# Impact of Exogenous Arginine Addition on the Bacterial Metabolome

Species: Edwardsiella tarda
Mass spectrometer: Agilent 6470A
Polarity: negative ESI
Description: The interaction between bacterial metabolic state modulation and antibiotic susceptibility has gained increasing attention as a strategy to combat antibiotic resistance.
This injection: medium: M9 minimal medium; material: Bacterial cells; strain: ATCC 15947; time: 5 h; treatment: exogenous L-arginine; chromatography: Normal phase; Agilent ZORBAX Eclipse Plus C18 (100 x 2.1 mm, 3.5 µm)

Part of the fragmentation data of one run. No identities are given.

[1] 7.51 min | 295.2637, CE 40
102.9873=5,
114.9872=11,
130.9822=33,
158.9774=67,
159.9788=7,
226.9652=9,
254.9843=6,
266.9860=5,
274.9916=6,
295.2632=100

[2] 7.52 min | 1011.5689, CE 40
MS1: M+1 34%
78.9578=70,
96.9688=11,
125.1092=4,
152.9947=100,
218.8833=32,
253.2170=31,
267.2328=29,
546.2865=27,
560.3057=11,
1011.5641=29

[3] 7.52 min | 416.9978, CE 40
59.0017=58,
61.0607=53,
83.8697=70,
163.9232=57,
228.9869=76,
272.9968=85,
290.9853=61,
356.9920=100,
376.9897=84,
396.9876=77

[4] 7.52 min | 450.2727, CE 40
51.9942=20,
78.9578=30,
84.0109=20,
100.0394=55,
110.9748=25,
219.8164=48,
219.8427=100,
253.2168=100,
284.2231=85,
304.3785=20

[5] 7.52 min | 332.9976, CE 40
112.9843=100,
129.9743=57,
196.8693=37,
216.9892=38,
252.9894=51,
264.9887=36,
266.9879=32,
292.9834=30,
312.9899=38

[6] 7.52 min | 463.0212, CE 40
78.9578=11,
110.9839=7,
167.0106=11,
185.0213=2,
295.2291=7,
295.2638=100

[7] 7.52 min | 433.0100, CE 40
215.0756=48,
218.7498=100,
224.8423=73,
224.8641=62,
249.0712=47,
341.3693=55,
372.9904=59

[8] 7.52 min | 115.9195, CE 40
99.9246=35,
100.9249=1,
115.9196=100

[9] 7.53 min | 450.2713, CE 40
78.9583=19,
89.0638=19,
100.0393=77,
124.0678=18,
253.2176=70,
284.2227=100,
407.3017=21,
410.0085=20,
431.0012=24,
450.2675=44

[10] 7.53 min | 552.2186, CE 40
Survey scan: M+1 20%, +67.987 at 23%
78.9578=100,
96.9687=9,
103.9395=3,
264.7178=4,
280.8965=4,
290.8987=4,
484.2310=50

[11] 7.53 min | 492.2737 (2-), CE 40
78.9575=34,
152.9945=51,
196.0375=15,
219.7683=70,
227.2008=100,
267.2327=73,
295.2266=39,
418.6887=13,
424.2452=16,
492.2717=87

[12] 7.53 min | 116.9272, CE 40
99.9246=18,
100.9247=3,
116.9277=100
